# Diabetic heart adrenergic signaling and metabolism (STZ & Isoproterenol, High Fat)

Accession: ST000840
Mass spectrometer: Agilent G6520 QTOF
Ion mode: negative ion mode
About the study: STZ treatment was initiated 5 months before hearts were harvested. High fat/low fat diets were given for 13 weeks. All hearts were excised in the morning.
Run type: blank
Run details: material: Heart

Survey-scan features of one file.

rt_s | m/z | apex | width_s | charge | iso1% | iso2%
659 | 526.718 | 2.0e3 | 4 | - | - | -
659 | 510.753 | 1.9e3 | 49 | - | - | -
659 | 72.988 | 1.8e3 | 10 | - | - | -
659 | 157.003 | 1.8e3 | 4 | - | - | -
659 | 496.791 | 1.8e3 | 4 | - | - | -
659 | 556.893 | 1.6e3 | 4 | - | - | -
659 | 297.995 | 1.4e3 | 4 | - | - | -
659 | 262.018 | 4.6e3 | 7 | - | - | -
659 | 150.992 | 4.4e3 | 4 | - | - | -
659 | 284.982 | 4.4e3 | 5 | - | - | -
659 | 207.966 | 4.1e3 | 12 | - | - | -
659 | 440.979 | 4.1e3 | 7 | - | - | -
659 | 168.999 | 3.9e3 | 6 | - | - | -
659 | 386.926 | 3.8e3 | 10 | - | - | -
659 | 283.999 | 3.4e3 | 5 | - | - | -
659 | 356.999 | 3.4e3 | 7 | - | - | -
659 | 388.986 | 3.3e3 | 5 | - | - | -
659 | 350.952 | 3.1e3 | 4 | - | - | -
659 | 470.908 | 3.1e3 | 4 | - | - | -
659 | 412.950 | 2.8e3 | 6 | - | - | -
659 | 276.914 | 2.7e3 | 5 | - | - | -
659 | 250.956 | 2.6e3 | 8 | - | - | -
659 | 438.835 | 2.6e3 | 5 | - | - | -
659 | 390.943 | 2.5e3 | 4 | - | - | -
659 | 470.761 | 2.3e3 | 42 | - | - | -
659 | 319.975 | 1.9e3 | 6 | - | - | -
659 | 341.957 | 1.8e3 | 5 | - | - | -
659 | 253.016 | 1.8e3 | 6 | - | - | -
659 | 544.799 | 1.7e3 | 6 | - | - | -
659 | 388.924 | 1.7e3 | 5 | - | - | -
659 | 178.983 | 1.6e3 | 5 | - | - | -
659 | 472.903 | 1.4e3 | 4 | - | - | -
659 | 418.853 | 1.4e3 | 4 | - | - | -
659 | 570.821 | 1.4e3 | 5 | - | - | -
660 | 358.979 | 5.4e3 | 6 | - | - | -
660 | 214.944 | 5.1e3 | 9 | - | - | -
660 | 380.879 | 4.6e3 | 6 | - | - | -
660 | 314.909 | 4.2e3 | 6 | - | - | -
660 | 130.056 | 3.7e3 | 7 | - | - | -
660 | 486.840 | 2.9e3 | 7 | - | - | -
